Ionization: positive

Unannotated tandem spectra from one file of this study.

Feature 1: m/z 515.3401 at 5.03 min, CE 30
59.0610:100 515.3394:2

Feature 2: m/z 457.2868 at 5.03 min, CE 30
57.0705:8 289.0981:32 345.1606:46 401.2231:100 457.2856:38

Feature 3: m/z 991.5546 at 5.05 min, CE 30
303.4885:2 507.2716:100

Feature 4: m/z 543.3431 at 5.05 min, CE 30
59.0610:100

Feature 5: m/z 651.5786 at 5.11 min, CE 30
59.0610:100 256.2011:2

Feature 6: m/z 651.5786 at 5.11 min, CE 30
59.0610:100

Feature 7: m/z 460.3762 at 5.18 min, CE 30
302.2447:100 460.3753:62

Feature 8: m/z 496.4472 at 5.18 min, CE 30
59.0610:100

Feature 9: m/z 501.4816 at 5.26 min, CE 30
59.0610:100 60.0581:2 60.0644:7 410.3992:7

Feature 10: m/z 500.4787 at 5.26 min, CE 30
59.0610:100

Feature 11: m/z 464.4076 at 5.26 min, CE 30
110.0305:1 116.0992:1 179.1615:1 226.1797:1 432.3801:1 464.4066:100

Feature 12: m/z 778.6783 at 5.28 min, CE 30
59.0610:100 109.1014:2 154.1225:26 171.1490:27 256.2014:3 407.3625:33 435.3939:33

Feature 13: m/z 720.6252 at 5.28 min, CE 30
56.0500:4 67.0548:3 69.0704:3 95.0859:2 109.1013:9 137.0958:4 154.1224:100 171.1488:67 407.3622:40 435.3936:26

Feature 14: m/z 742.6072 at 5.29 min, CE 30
81.0190:7 94.0267:4 191.1150:5 194.1147:19 209.1259:2 210.1097:6 220.1303:100 234.1451:5 293.2190:9 304.2238:24 307.2347:13 318.2394:4 332.2552:18 433.3396:2 445.3391:24 461.3698:4 473.3702:12 742.6060:16

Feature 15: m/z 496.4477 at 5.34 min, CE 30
59.0610:100

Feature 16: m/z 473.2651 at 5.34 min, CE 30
59.0610:100

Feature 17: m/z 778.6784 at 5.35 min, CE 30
59.0610:100 154.1224:29 171.1489:27 256.2010:3 407.3624:47 435.3938:19

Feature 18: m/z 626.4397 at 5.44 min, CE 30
59.0610:18 220.1305:100 318.2406:3 472.3024:3 626.4402:3

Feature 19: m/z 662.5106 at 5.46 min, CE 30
59.0610:100

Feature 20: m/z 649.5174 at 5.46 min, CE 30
81.0705:3 93.0704:2 95.0860:4 107.0860:3 121.1014:3 128.1435:8 135.1169:2 149.0962:3 161.0961:41 170.1542:3 198.1490:10 203.1067:21 217.1587:4 235.1326:8 243.2066:8 249.1848:44 280.2636:7 291.1953:100 296.2579:5 307.1901:13 308.1980:2 649.5170:4

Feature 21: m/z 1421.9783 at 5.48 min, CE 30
143.0118:1 157.9946:5 185.9494:1 213.9261:1 245.9367:4 246.9217:1 247.9325:16 248.9172:1 249.9009:1 250.9123:4 266.9264:1 268.9220:1 299.7696:1 321.9301:1 542.4919:2 545.2692:1 666.4865:1 725.5567:2 977.9655:1 1089.9690:2 1189.9680:2 1421.9779:100

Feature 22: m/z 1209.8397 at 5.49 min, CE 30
86.0970:12 146.9817:12 502.4978:2 542.4906:50 666.4832:22 725.5565:100

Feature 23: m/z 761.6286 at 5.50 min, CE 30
60.0815:3 86.0970:13 104.1073:2 125.0000:7 184.0733:100 703.5748:20

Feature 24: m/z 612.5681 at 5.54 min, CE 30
59.0610:100

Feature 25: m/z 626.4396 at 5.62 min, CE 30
59.0611:11 142.1588:3 206.1152:12 220.1307:100 234.1465:6 248.1617:3 262.1771:3 318.2396:3 626.4360:2

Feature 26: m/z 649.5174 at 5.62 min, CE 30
59.0611:3 67.0548:3 81.0704:3 95.0859:3 121.1013:2 133.1011:3 142.1590:3 161.0960:39 184.1332:3 198.1485:3 203.1065:24 217.1587:4 229.1913:6 235.1330:7 243.2061:5 249.1846:44 251.1276:3 263.2368:3 280.2632:14 291.1951:100 296.2579:4 307.1897:21

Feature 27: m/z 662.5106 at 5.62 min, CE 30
59.0610:100

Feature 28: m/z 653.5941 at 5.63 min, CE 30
59.0610:100

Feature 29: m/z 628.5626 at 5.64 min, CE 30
59.0610:100

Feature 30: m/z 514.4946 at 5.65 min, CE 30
59.0610:100

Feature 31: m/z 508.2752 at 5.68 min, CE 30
59.0611:5 62.0566:1 142.9187:1 216.8864:1 237.1559:1 250.7836:1 255.7766:1 508.2752:100

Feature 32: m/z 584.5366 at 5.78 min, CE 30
59.0610:100

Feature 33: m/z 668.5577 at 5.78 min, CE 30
59.0610:100

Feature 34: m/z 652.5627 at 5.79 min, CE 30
59.0610:100 303.4844:3

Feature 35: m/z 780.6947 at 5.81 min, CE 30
59.0610:100 95.0860:2 109.1013:2 140.1068:11 141.1104:2 154.1225:31 157.1334:12 158.1370:2 171.1490:27 184.0730:5 256.2012:3 409.3783:63 421.3779:6 422.3822:8 435.3942:3

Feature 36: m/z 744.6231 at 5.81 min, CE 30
81.0191:7 150.0889:2 180.0992:5 191.1158:6 194.1150:19 206.1149:4 210.1098:4 220.1306:100 234.1463:4 293.2198:6 305.2311:2 306.2400:29 307.2350:9 318.2400:4 319.2472:3 431.3602:2 447.3552:31 461.3704:6 744.6221:17

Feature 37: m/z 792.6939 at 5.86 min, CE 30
59.0610:100 95.0858:3 140.1069:19 154.1225:8 157.1334:26 171.1490:6 184.0731:9 256.2012:3 421.3783:66 435.3943:6

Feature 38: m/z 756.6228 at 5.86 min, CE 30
94.0268:3 177.0997:2 180.0993:12 196.0942:3 220.1306:100 279.2041:6 293.2198:2 318.2401:6 332.2555:19 447.3549:5 459.3550:24 756.6217:13

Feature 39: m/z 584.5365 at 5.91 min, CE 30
59.0610:100

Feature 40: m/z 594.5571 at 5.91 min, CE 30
59.0610:100

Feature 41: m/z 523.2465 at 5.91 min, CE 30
52.9222:1 58.1375:4 130.8085:1 250.8048:1 303.4851:5 303.5065:1 523.2460:100

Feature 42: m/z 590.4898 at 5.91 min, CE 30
59.0610:100

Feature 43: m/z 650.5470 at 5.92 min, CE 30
59.0610:100

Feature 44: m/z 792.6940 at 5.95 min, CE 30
59.0610:100 95.0860:4 109.1014:2 140.1069:23 154.1225:29 157.1334:31 171.1490:24 184.0732:10 242.1859:4 421.3782:66 435.3939:35

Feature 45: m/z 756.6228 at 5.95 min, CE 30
81.0190:2 94.0268:4 177.0997:4 180.0993:18 196.0945:3 206.1150:42 220.1306:100 279.2042:10 318.2398:7 319.2480:3 332.2553:27 447.3549:7 459.3549:39 756.6216:17

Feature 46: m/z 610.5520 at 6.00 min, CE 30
59.0610:100

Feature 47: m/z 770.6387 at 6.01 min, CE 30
81.0190:3 94.0268:3 191.1153:3 194.1150:15 210.1102:3 220.1306:100 293.2195:7 307.2357:2 318.2397:4 332.2554:25 461.3711:6 473.3710:25 770.6376:13

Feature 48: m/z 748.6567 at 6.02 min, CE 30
56.0502:5 67.0549:2 69.0705:3 109.1014:8 137.0959:4 154.1225:100 171.1490:68 418.3667:4 435.3940:77

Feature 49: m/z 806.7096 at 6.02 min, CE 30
59.0610:100 109.1015:2 154.1225:29 171.1490:28 256.2020:3 435.3940:67

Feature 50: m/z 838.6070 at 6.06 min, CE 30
60.0814:4 67.0548:2 81.0704:2 86.0969:14 124.9999:8 184.0732:100 653.5406:9 780.5533:24

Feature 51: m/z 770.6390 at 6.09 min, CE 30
81.0191:4 191.1154:3 194.1152:13 206.1151:100 209.1263:3 210.1100:4 220.1306:29 293.2197:3 318.2403:3 332.2556:24 461.3697:5 473.3712:24 770.6376:11

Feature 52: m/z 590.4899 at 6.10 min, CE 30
59.0611:100 555.2113:3

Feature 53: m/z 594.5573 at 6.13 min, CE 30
59.0610:100

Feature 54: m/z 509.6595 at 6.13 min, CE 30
67.9032:92 129.9746:92 428.0454:94 442.2859:98 449.9952:87 468.1343:100 485.5533:100

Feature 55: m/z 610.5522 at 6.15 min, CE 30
59.0611:100

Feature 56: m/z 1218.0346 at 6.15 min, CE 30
86.0970:13 125.0000:7 184.0733:100 706.5380:53

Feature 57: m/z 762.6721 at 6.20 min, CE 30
56.0502:4 67.0549:3 81.0705:3 91.0549:2 95.0861:2 109.1016:2 121.1016:2 154.1227:5 168.1384:100 171.1492:3 184.0735:3 185.1649:46 432.3833:7 449.4101:69 577.5189:2

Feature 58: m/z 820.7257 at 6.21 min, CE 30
59.0610:100 154.1225:2 168.1382:33 182.1539:2 184.0732:3 185.1647:21 432.3812:5 435.3936:2 449.4095:69 820.7209:2

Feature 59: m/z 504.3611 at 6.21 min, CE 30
51.0457:4 55.9995:4 56.0798:5 57.0706:18 118.8668:4 155.1092:4 160.8552:4 235.0518:49 291.1142:60 347.1769:100 403.2397:37 459.3020:61 504.3604:56

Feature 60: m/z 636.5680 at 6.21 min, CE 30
59.0611:100

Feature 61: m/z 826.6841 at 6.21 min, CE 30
256.2636:7 368.3887:100

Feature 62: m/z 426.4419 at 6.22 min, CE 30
59.0611:100

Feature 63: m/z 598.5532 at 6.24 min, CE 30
59.0611:100
